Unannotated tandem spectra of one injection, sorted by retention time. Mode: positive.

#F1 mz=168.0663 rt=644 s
strong (>30%): 143.9970 125.9865 84.9599
medium (5-30%): 168.0657 162.0075 102.9706

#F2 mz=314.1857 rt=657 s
strong (>30%): 229.0971 215.0815
medium (5-30%): 284.0657 259.0156 257.3043 253.1697 251.1526 241.8024 224.1434 217.0967 193.0599 183.0915 168.0799 145.0764 129.8914 104.0368 101.9586 86.9141
weak (<5%): 207.7586 197.0104 145.8270 77.9727

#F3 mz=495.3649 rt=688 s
strong (>30%): 356.2789 338.2685 256.1902 238.1798
medium (5-30%): 464.6542 418.6806 389.7531 374.2891 373.4513 335.1757 320.2574 284.0646
weak (<5%): 453.8313 434.1664 402.7766 389.8003 389.7096 329.6805 244.2107 207.7777 203.1435 191.7685

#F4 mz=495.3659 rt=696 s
strong (>30%): 356.2791 338.2687 256.1906 238.1802 216.1595
medium (5-30%): 472.6590 402.4859 389.7696 389.6931 389.6662 379.3447 374.2900 329.6656 320.2578 284.0652 258.7369 257.3141 257.2554 207.7640 198.1487 165.2102 160.8593

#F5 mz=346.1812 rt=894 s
strong (>30%): 346.1808 288.1027
medium (5-30%): 302.0207 289.1061 284.0666
weak (<5%): 300.1599

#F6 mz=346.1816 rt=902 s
strong (>30%): 288.1028
medium (5-30%): 346.1805 302.0208 289.1057 284.0675 267.0228 262.9265 257.2717 257.1934 198.0607 161.1943 125.9265 117.0213 112.8906 89.9550
weak (<5%): 286.2031 284.1635 257.2552 256.7306

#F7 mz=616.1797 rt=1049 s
strong (>30%): 558.1674 557.1639
medium (5-30%): 284.0665
weak (<5%): 543.1514 389.7707

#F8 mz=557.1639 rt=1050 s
strong (>30%): 499.1538 498.1505
medium (5-30%): 389.7656 284.0665
weak (<5%): 557.1678 257.3251 207.7629

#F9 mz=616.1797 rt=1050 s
strong (>30%): 558.1674 557.1641
medium (5-30%): 559.1694 284.0674
weak (<5%): 389.7965

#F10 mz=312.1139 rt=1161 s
strong (>30%): 213.0665 185.0717
medium (5-30%): 284.0668 275.2015 265.1249 257.3101 249.9940 214.0695 207.7576 186.0749 167.0612 143.8722 126.9029 89.9569
weak (<5%): 259.3050 253.9387 226.2309 181.8027 119.1329 96.9229 78.9161

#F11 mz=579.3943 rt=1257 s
strong (>30%): 543.3715
medium (5-30%): 544.3748 389.7522 327.1843 309.1739 284.0663
weak (<5%): 498.5015 345.1948

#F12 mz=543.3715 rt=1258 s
strong (>30%): 327.1844 309.1740
medium (5-30%): 472.6877 418.7145 389.7307 389.7094 385.9870 384.1140 374.4550 310.1778 284.0669 257.3163 257.2830 245.7192 207.7685 205.9009 197.1609 178.1546 160.1274 149.9352
weak (<5%): 207.7746 186.8065

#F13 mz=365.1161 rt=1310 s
strong (>30%): 247.0737
medium (5-30%): 335.1943 327.8850 324.0042 284.0667 261.2162 257.2827 256.8137 248.0762 245.1984 228.7424 207.8896 207.7805 184.9137 135.8578 129.1583 126.9930 99.8683

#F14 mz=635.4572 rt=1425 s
strong (>30%): 599.4348 355.2159 337.2050
medium (5-30%): 600.4381 373.2268
weak (<5%): 389.7678 378.2318 356.2204 319.1922 284.0660

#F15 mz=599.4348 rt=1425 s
strong (>30%): 355.2159 337.2053
medium (5-30%): 360.2219 319.1935 284.0666
weak (<5%): 389.7698 338.2090 207.7575

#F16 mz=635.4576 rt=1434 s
strong (>30%): 599.4352 355.2162 337.2055
medium (5-30%): 600.4379 373.2269
weak (<5%): 389.8152 378.2325 360.2212 338.2093 319.1935 284.0666

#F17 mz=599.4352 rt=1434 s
strong (>30%): 355.2163 337.2057
medium (5-30%): 466.8396 418.6723 389.8940 389.8470 389.7659 338.2072 319.1933 284.2641 284.0663 209.7979
weak (<5%): 428.1086 421.1380 399.7793 364.2847 313.6676 243.9013 165.9660

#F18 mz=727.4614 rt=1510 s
strong (>30%): 642.3550 641.3515 463.2518
medium (5-30%): 699.4905 655.3649 646.0172 617.3660 614.0740 601.3229 593.0296 479.2463 472.6727 435.2220 425.7364 389.7610 375.1995 333.7148 306.6778 287.1461 284.0671 271.1517 257.2959

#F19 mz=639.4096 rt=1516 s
strong (>30%): 553.2994
medium (5-30%): 554.3034 514.2711 513.2681 389.8013 375.1997 335.1930 287.1473 284.0667
weak (<5%): 633.7484 546.5820 472.6745 464.9137 407.7853 382.4207 331.1704 292.7238 272.0526 239.0747 228.7416 207.7758 193.0339

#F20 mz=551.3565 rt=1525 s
strong (>30%): 465.2454 425.2143
medium (5-30%): 495.0459 479.2649 472.6716 466.2492 453.6608 418.6995 408.1735 389.7732 303.1401 287.1464 284.0662 271.1503 243.1190 199.0937 165.9890
weak (<5%): 510.1458 470.4203 450.4737 383.8090 361.2887

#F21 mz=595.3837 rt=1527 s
strong (>30%): 509.2719 469.2410
medium (5-30%): 555.2399 533.5063 510.2754 472.6578 470.2444 418.6890 390.0128 389.7610 375.2013 347.1666 331.1727 312.9017 284.0655 250.0002 243.1201 231.2055 199.0939 165.9832 162.1579
weak (<5%): 257.7863

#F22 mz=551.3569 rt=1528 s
strong (>30%): 465.2455 425.2144
medium (5-30%): 537.7466 472.6958 466.2474 427.6586 426.2160 418.7191 389.7630 303.1424 302.9978 287.1466 284.0658 257.3160 199.0929
weak (<5%): 525.5775 488.0451 447.9271 395.2813 253.0152 228.7495 154.0428

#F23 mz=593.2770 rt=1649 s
strong (>30%): 533.2561
medium (5-30%): 544.7209 534.2586 524.5390 519.2332 478.7900 470.7914 448.6924 416.6955 415.1229 397.1003 389.7806 389.7515 373.4239 329.6534 314.6939 284.0672 270.1294 257.3210 257.3139 256.2665 207.7539

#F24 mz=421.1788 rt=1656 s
strong (>30%): 277.1596 133.0655
medium (5-30%): 389.7547 353.8617 299.1428 284.0672 278.1629 258.9820 257.3171 257.2994 253.3177 229.0247 175.8439 174.8432 164.8681 158.1465 143.8739 134.0688 128.8388 125.9086
weak (<5%): 109.1208

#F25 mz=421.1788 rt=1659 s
strong (>30%): 277.1595
medium (5-30%): 389.8568 389.7847 355.7311 314.6683 299.1424 284.0667 278.1624 257.2938 207.7685 163.9120 133.0654 131.0497 111.1094
weak (<5%): 397.4238 349.7064 252.3037 191.9657 142.1617 127.1188

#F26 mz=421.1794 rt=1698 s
strong (>30%): 299.1417 277.1594
medium (5-30%): 389.7978 389.7507 317.1508 300.1442 284.0663 257.2911 239.1497 232.1268
weak (<5%): 403.6937 390.2679 340.1712 335.1513 306.1116 224.0641 207.7548 163.8175 135.1552 125.9074 114.8863

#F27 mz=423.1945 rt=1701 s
strong (>30%): 279.1750 133.0655
medium (5-30%): 418.6615 389.7509 373.4352 301.1575 300.1450 284.0655 280.1787 279.2332 257.2424 207.7629 134.0687
weak (<5%): 260.9440 241.8757 210.8865 168.9763 166.0443 106.9931

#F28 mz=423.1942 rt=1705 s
strong (>30%): 279.1750 133.0654
medium (5-30%): 365.1945 301.1573 280.1787
weak (<5%): 389.7854 319.1674 302.1600 284.0682 134.0688

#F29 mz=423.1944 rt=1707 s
strong (>30%): 279.1751 133.0654
medium (5-30%): 301.1574 284.0677 280.1785
weak (<5%): 389.7857 319.1678

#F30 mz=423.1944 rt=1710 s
strong (>30%): 279.1752 133.0654
medium (5-30%): 365.1950 319.1674 301.1572 284.0668 280.1784
weak (<5%): 389.7650 302.1594 134.0688

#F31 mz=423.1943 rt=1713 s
strong (>30%): 279.1750 133.0654
medium (5-30%): 365.1952 319.1681 301.1572 284.0668 280.1783
weak (<5%): 418.6966 389.8073 389.7719 302.1591 207.7620 134.0688

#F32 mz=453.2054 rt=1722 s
strong (>30%): 304.1398 303.1363
medium (5-30%): 433.7091 418.6702 389.7785 373.4399 360.1971 354.8069 331.1672 305.1440 284.0670 207.7678 187.8543 122.8593
weak (<5%): 442.9235 251.9540 223.7709 171.2103 143.8736

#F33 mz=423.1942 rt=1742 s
strong (>30%): 301.1572 279.1751
medium (5-30%): 319.1676 302.1605
weak (<5%): 284.0669 280.1787

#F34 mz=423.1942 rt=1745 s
strong (>30%): 301.1572
medium (5-30%): 319.1675 302.1604 284.0670 279.1752
weak (<5%): 389.7585

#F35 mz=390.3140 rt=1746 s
strong (>30%): 336.3270
medium (5-30%): 354.3377 319.3012 301.2918 284.0664 217.9828 207.7692 200.9292
weak (<5%): 328.1062 309.8884 299.9470 283.9679 252.7657 248.2180 243.7460 229.2479 149.9862 131.9647 100.0869

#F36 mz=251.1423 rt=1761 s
strong (>30%): 204.1047 148.0782
medium (5-30%): 216.1023 207.8526 207.7631 203.1083 193.1244 186.9292 186.0943 147.0820 146.8895 106.8559 104.0714 94.8806 55.8928

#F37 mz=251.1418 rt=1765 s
strong (>30%): 204.1045 148.0782
medium (5-30%): 224.0923 207.7668 203.1082 186.0941 147.0820 104.0712 89.9564
weak (<5%): 216.1037 205.1078 202.8621 173.2034 90.0789 77.9408 69.9936 67.9119

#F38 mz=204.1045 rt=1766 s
strong (>30%): 148.0782
medium (5-30%): 147.0818 89.9560
weak (<5%): 187.9660 186.9275 138.1806 86.9380 66.9661 63.0731 61.0215 50.0759

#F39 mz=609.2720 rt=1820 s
strong (>30%): 559.2365 531.2404
medium (5-30%): 593.0591 532.2438 515.2462 501.7604 446.3230 444.9027 391.4777 389.7633 377.7320 335.1937 317.2825 316.2054 284.1482 284.0672 257.2967 257.2636 245.2821
weak (<5%): 516.3475 335.1783

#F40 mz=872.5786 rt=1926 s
strong (>30%): 594.2803 593.2767 533.2557
medium (5-30%): 592.2698 534.2592

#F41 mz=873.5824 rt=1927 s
strong (>30%): 594.2805 593.2769 533.2560
medium (5-30%): 595.2836 592.2702 534.2596
weak (<5%): 535.2625

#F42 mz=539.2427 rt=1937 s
strong (>30%): 510.2035
medium (5-30%): 525.2233 524.2194 511.2074
weak (<5%): 284.0671

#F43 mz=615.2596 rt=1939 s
strong (>30%): 539.2425
medium (5-30%): 570.2605 538.2365 389.7889 284.0672
weak (<5%): 583.2305 472.6799 448.6834 207.7636

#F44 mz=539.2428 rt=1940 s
strong (>30%): 510.2037
medium (5-30%): 525.2222 524.2194 511.2072
weak (<5%): 523.2125

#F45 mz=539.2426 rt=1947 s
strong (>30%): 510.2036
medium (5-30%): 525.2215 524.2189 511.2068 284.0667
weak (<5%): 523.2120 389.7513

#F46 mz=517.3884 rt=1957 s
strong (>30%): 303.2303 237.1468 219.1363
medium (5-30%): 389.7860 321.2415 284.0667 238.1503
weak (<5%): 448.7244 418.6711 329.6742 279.2583 257.2574

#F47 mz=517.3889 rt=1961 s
strong (>30%): 303.2301 237.1471 219.1365
medium (5-30%): 389.7657 329.6753 321.2417 284.0669 238.1497
weak (<5%): 510.8074 391.7039 389.8060 303.8848 257.2579 250.0110 248.2340 228.7407 207.7630 207.7556 179.8760 174.0562 154.1760

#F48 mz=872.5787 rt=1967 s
strong (>30%): 594.2804 593.2769 533.2560
medium (5-30%): 592.2700 534.2593

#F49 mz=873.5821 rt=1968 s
strong (>30%): 594.2805 593.2772 533.2562
medium (5-30%): 595.2834 592.2703 534.2596
weak (<5%): 535.2625

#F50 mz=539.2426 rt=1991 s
strong (>30%): 510.2039
medium (5-30%): 530.0706 524.2193 516.3997 511.2092 484.2680 447.3008 394.1696 389.7957 389.7669 373.4238 364.2284 331.0581 284.0664 280.8123 277.1855 256.2679 252.8676 190.2371

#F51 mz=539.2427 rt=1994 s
strong (>30%): 510.2040
medium (5-30%): 536.7141 532.2822 524.2196 472.6668 467.4269 389.7908 351.2887 335.0120 329.6729 324.0584 317.2913 284.0674 266.7793 261.2427 257.2946 250.0058 227.8150 207.7657 190.2263 178.9971 168.9228

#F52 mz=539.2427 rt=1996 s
strong (>30%): 510.2034
medium (5-30%): 520.8223 509.1922 448.7163 418.6815 413.2939 408.8549 389.7561 373.4538 348.6664 335.1776 284.9782 284.0663 206.9152 200.8262 143.8751
weak (<5%): 146.9212

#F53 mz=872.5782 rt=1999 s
strong (>30%): 594.2805 593.2769 533.2559
medium (5-30%): 592.2701 534.2594

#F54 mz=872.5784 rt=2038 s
strong (>30%): 594.2805 593.2769 533.2559
medium (5-30%): 592.2701 534.2594

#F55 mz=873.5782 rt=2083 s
strong (>30%): 594.2778 593.2745 533.2539
medium (5-30%): 592.2679 534.2571
weak (<5%): 595.2809 535.2601

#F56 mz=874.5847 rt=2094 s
strong (>30%): 595.2812 594.2780 593.2740 535.2606 534.2578
medium (5-30%): 596.2849 536.2631 533.2548
weak (<5%): 592.2689

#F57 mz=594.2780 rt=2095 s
strong (>30%): 535.2601 534.2573 533.2542
weak (<5%): 562.2509 521.2469

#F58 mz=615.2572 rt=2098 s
strong (>30%): 539.2411
medium (5-30%): 599.2451 576.8867 570.2610 558.3893 537.7426 517.9409 467.9489 433.2069 418.6565 389.7589 389.7094 353.8143 335.1565 322.0345 308.2891 284.0662 258.8938 257.3121 257.2701 207.7769 190.1698

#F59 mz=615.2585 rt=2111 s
strong (>30%): 539.2415
medium (5-30%): 597.9265 570.2614 567.4044 566.8507 474.1582 472.6868 466.3991 448.6536 418.7095 415.2838 409.6616 389.7671 389.7513 335.1992 284.0660 282.2183 257.3130 250.0139 244.8307 228.7450 207.7754

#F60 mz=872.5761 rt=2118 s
strong (>30%): 594.2793 593.2759 533.2550
medium (5-30%): 592.2690 534.2584

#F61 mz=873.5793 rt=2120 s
strong (>30%): 594.2795 593.2761 533.2552
medium (5-30%): 592.2694 534.2587
weak (<5%): 595.2820 535.2617

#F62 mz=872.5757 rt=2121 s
strong (>30%): 594.2794 593.2759 533.2551
medium (5-30%): 592.2690 534.2584

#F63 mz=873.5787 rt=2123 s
strong (>30%): 594.2798 593.2764 533.2556
medium (5-30%): 592.2697 534.2589
weak (<5%): 595.2826 535.2616

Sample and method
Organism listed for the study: Actinobacteria
Dataset: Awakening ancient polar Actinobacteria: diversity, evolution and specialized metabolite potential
